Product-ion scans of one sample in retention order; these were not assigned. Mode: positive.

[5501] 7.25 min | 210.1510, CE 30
60.082 | 15
168.076 | 100
181.932 | 15
193.133 | 23
210.149 | 20

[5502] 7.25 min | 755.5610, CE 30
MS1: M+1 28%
56.065 | 24
64.078 | 25
100.070 | 26
122.118 | 26
126.022 | 100
179.167 | 27
252.109 | 31
692.863 | 29
735.048 | 29

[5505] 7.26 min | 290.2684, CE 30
100.140 | 6
144.005 | 6
211.833 | 39
211.845 | 18
211.874 | 6
242.247 | 31
266.998 | 9
290.269 | 100

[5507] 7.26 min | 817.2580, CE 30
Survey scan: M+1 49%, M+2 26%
58.066 | 61
59.061 | 100
116.107 | 44
144.007 | 14
161.169 | 15
246.882 | 14
248.083 | 13
367.676 | 13
372.767 | 15
380.907 | 17
384.326 | 31
540.471 | 15
777.596 | 15

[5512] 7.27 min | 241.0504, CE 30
58.056 | 17
129.098 | 20
177.008 | 79
184.966 | 16
225.146 | 16
241.051 | 100

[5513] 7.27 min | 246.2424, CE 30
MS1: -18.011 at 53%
84.960 | 13
143.997 | 5
165.931 | 6
186.060 | 6
229.029 | 5
246.242 | 100

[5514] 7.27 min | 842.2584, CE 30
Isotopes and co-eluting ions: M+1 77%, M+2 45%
73.052 | 10
74.017 | 11
83.061 | 100
137.009 | 11
160.002 | 11
163.021 | 10
182.981 | 10
336.907 | 10
575.184 | 10
730.661 | 10

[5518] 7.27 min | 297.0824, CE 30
60.956 | 17
100.076 | 42
148.165 | 16
161.992 | 17
182.970 | 17
211.104 | 23
211.112 | 90
211.125 | 100
211.235 | 16
221.938 | 16
277.888 | 20
281.051 | 69
283.030 | 41

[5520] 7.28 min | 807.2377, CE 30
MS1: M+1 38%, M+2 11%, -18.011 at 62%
73.890 | 85
88.045 | 72
100.127 | 76
161.862 | 75
181.969 | 72
194.776 | 73
308.061 | 92
460.273 | 77
462.694 | 74
523.433 | 86
603.730 | 78
622.492 | 76
666.455 | 78
700.215 | 100

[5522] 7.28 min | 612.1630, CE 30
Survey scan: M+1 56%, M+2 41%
73.047 | 21
91.058 | 7
211.168 | 13
211.181 | 5
223.063 | 80
225.042 | 28
227.022 | 4
281.050 | 35
285.009 | 20
297.081 | 3
299.061 | 100
355.044 | 3
355.069 | 81

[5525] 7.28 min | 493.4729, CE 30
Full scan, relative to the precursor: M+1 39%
69.045 | 56
70.906 | 9
155.886 | 10
208.206 | 10
210.924 | 14
210.931 | 40
210.944 | 77
275.793 | 10
309.210 | 11
412.031 | 10
493.471 | 100

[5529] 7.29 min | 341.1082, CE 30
281.050 | 18
299.061 | 100

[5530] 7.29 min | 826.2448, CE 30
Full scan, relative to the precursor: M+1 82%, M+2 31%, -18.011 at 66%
73.047 | 66
75.027 | 100
91.058 | 61
93.037 | 71
117.921 | 37
142.067 | 40
223.063 | 36
225.043 | 36
250.061 | 46
285.009 | 99
287.058 | 69
299.061 | 72
355.070 | 76
359.029 | 65
404.737 | 42
503.797 | 38

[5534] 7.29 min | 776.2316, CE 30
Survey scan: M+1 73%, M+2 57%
73.047 | 77
91.058 | 35
114.074 | 4
149.045 | 25
167.055 | 17
210.066 | 13
210.078 | 3
223.063 | 36
225.043 | 15
239.094 | 4
266.998 | 4
268.978 | 5
281.051 | 16
285.009 | 62
299.061 | 65
341.017 | 17
344.976 | 4
355.069 | 100
359.028 | 61
415.036 | 4
429.089 | 5

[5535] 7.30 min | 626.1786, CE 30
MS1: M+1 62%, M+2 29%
73.047 | 15
74.008 | 13
108.150 | 11
169.033 | 13
211.992 | 100
223.063 | 25
225.043 | 20
281.299 | 12
299.061 | 51
355.069 | 43
380.851 | 16
504.529 | 14
599.379 | 17
615.414 | 12

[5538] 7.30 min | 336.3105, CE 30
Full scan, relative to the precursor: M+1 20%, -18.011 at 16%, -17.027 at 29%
64.909 | 15
75.969 | 17
89.060 | 48
142.054 | 15
151.096 | 38
206.170 | 20
211.989 | 20
212.000 | 49
212.014 | 100
247.930 | 18

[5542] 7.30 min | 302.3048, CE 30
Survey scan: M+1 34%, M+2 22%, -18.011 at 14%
81.968 | 4
122.068 | 4
194.063 | 5
261.110 | 10
302.305 | 100

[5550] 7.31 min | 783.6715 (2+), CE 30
113.335 | 17
119.818 | 19
124.216 | 17
126.461 | 20
129.710 | 16
141.110 | 14
147.497 | 16
153.091 | 17
160.120 | 16
161.513 | 17
162.791 | 18
162.932 | 15
171.282 | 20
190.967 | 15
214.313 | 19
214.340 | 25
302.547 | 38
302.569 | 42
331.579 | 15
384.326 | 100
401.352 | 70
572.881 | 16
600.657 | 21
801.772 | 18
1382.356 | 19
1427.417 | 17

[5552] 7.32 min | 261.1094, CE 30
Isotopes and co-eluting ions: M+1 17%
54.616 | 3
66.763 | 3
72.704 | 2
120.295 | 3
144.633 | 2
153.645 | 2
159.227 | 3
166.579 | 3
176.400 | 3
212.008 | 26
224.646 | 3
261.109 | 100

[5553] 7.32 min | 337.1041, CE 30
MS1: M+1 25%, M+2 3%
51.573 | 5
52.542 | 6
60.674 | 6
73.500 | 6
117.790 | 6
161.941 | 6
184.668 | 6
211.707 | 12
211.718 | 60
215.705 | 7
262.351 | 8
290.579 | 5
302.560 | 17
323.023 | 6
337.104 | 100

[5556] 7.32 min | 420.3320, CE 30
64.044 | 10
64.063 | 12
75.878 | 10
88.898 | 10
132.971 | 12
139.910 | 11
147.026 | 12
161.817 | 15
171.137 | 98
196.197 | 9
211.067 | 11
211.102 | 100
211.114 | 22
294.129 | 13
354.258 | 12
377.344 | 11
401.066 | 11

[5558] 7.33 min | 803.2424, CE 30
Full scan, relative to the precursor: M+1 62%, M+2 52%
73.029 | 5
88.983 | 6
210.151 | 100
325.918 | 6
384.325 | 7
590.510 | 8
615.795 | 7

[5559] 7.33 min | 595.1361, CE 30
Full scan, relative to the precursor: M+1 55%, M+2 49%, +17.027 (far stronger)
73.047 | 16
91.058 | 16
223.063 | 40
225.042 | 30
227.021 | 3
281.050 | 17
285.009 | 23
299.061 | 100
355.069 | 46

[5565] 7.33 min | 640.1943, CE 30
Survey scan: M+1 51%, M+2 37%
213.968 | 47
213.980 | 100
226.918 | 27
285.008 | 35
299.061 | 35
323.830 | 33
328.753 | 35
333.965 | 28
355.069 | 75
403.779 | 28

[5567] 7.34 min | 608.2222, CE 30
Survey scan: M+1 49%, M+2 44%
75.060 | 37
89.060 | 54
91.967 | 36
139.077 | 33
149.030 | 32
178.803 | 37
223.773 | 40
225.043 | 83
277.110 | 64
299.061 | 100
323.683 | 45
413.888 | 38
459.441 | 35
605.015 | 43

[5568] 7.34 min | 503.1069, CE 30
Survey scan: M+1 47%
73.047 | 32
87.948 | 6
91.058 | 25
108.896 | 6
122.881 | 6
133.085 | 6
149.044 | 39
167.055 | 57
183.141 | 7
221.084 | 8
239.095 | 15
281.051 | 16
288.793 | 8
299.061 | 100
332.053 | 6
344.975 | 26
359.028 | 13
372.112 | 8
373.718 | 6
440.000 | 7

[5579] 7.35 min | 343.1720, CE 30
75.986 | 12
92.909 | 13
105.034 | 53
153.183 | 14
163.075 | 100
211.211 | 49
211.224 | 86
241.068 | 22
283.049 | 20
283.114 | 31
301.058 | 72
301.124 | 24
343.172 | 39

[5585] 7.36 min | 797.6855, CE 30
73.047 | 6
91.058 | 5
97.076 | 100
117.928 | 3
122.104 | 3
136.990 | 3
248.027 | 4
285.724 | 4
294.206 | 4
359.973 | 4
483.912 | 4
570.805 | 4
666.577 | 4
700.985 | 6

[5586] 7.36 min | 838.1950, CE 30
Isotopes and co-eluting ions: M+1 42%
73.047 | 86
91.058 | 100
131.899 | 50
140.124 | 41
167.055 | 67
212.056 | 43
285.008 | 53
496.053 | 45
577.858 | 49
582.195 | 47
701.045 | 60
746.135 | 51

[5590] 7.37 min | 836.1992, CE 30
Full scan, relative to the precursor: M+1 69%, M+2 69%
73.047 | 25
89.060 | 12
91.058 | 31
151.179 | 8
167.055 | 20
179.143 | 11
211.068 | 13
211.081 | 100
223.063 | 15
232.907 | 9
299.061 | 22
327.895 | 10
355.068 | 11
359.027 | 15
366.158 | 9
484.991 | 9
570.467 | 9
620.509 | 11

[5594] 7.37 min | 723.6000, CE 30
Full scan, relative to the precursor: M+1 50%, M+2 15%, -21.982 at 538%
89.938 | 2
103.881 | 1
137.101 | 2
177.109 | 2
308.877 | 2
415.999 | 2
480.476 | 2
699.890 | 3
723.599 | 100

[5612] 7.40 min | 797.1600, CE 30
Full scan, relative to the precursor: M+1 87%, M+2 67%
64.087 | 7
82.090 | 8
97.076 | 100
401.260 | 7
525.030 | 7
548.657 | 7
699.371 | 12

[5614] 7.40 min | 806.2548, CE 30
58.089 | 80
67.931 | 82
93.995 | 79
95.112 | 84
131.835 | 88
273.842 | 95
290.874 | 95
294.107 | 85
428.095 | 88
431.910 | 90
603.559 | 100
684.196 | 97

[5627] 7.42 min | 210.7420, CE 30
69.950 | 44
110.009 | 49
128.019 | 100
147.050 | 42
149.060 | 96
171.146 | 37
205.033 | 34
208.964 | 30

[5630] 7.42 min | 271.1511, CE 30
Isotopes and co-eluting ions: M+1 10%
70.881 | 6
73.947 | 5
127.095 | 5
139.180 | 4
167.104 | 10
175.148 | 6
183.788 | 5
205.777 | 6
211.094 | 11
214.105 | 30
229.104 | 12
271.151 | 100

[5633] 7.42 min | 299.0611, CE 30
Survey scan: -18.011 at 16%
68.917 | 4
71.893 | 4
77.028 | 4
188.061 | 4
211.269 | 8
214.051 | 4
263.796 | 4
281.051 | 13
299.061 | 100

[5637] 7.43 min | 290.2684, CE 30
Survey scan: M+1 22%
73.980 | 6
122.081 | 8
142.087 | 6
174.838 | 6
187.015 | 6
211.830 | 25
211.843 | 27
242.133 | 5
242.247 | 25
266.999 | 12
290.268 | 100

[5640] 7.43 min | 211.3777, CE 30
93.109 | 16
95.086 | 16
105.003 | 27
105.034 | 28
110.009 | 33
119.024 | 15
128.019 | 100
147.050 | 34
149.060 | 56
169.035 | 16

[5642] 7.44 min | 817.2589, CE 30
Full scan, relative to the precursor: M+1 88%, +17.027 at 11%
58.066 | 12
59.061 | 100
116.107 | 12
226.022 | 6
268.761 | 5
584.677 | 6
666.808 | 6
687.259 | 5
699.121 | 7
716.771 | 6
750.211 | 7
774.028 | 6
789.227 | 6

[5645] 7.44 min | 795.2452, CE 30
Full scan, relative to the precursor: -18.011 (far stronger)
71.963 | 52
78.969 | 56
81.991 | 55
97.076 | 100
151.856 | 53
161.984 | 72
176.816 | 54
196.998 | 51
229.069 | 58
328.394 | 65
351.190 | 58
369.277 | 60
425.519 | 55
438.785 | 67
506.784 | 54
642.383 | 61
699.282 | 96

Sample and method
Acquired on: Thermo Q Exactive HF-X Orbitrap
Preparation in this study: Plasma fractionated by FPLC (Superose 6); lipids extracted with MTBE/methanol/water with SPLASH internal standard; reversed-phase C30 LC-MS, Q Exactive HF-X, polarity switching, 200-1400 m/z.
Sample: method: reversed phase C30, polarity switching; run type: pooled QC; material: Blood (plasma); sec fraction: QC Pool; chromatography: Reversed phase; Thermo Accucore C30 (150 x 2.1 mm, 2.6 µm)
Project: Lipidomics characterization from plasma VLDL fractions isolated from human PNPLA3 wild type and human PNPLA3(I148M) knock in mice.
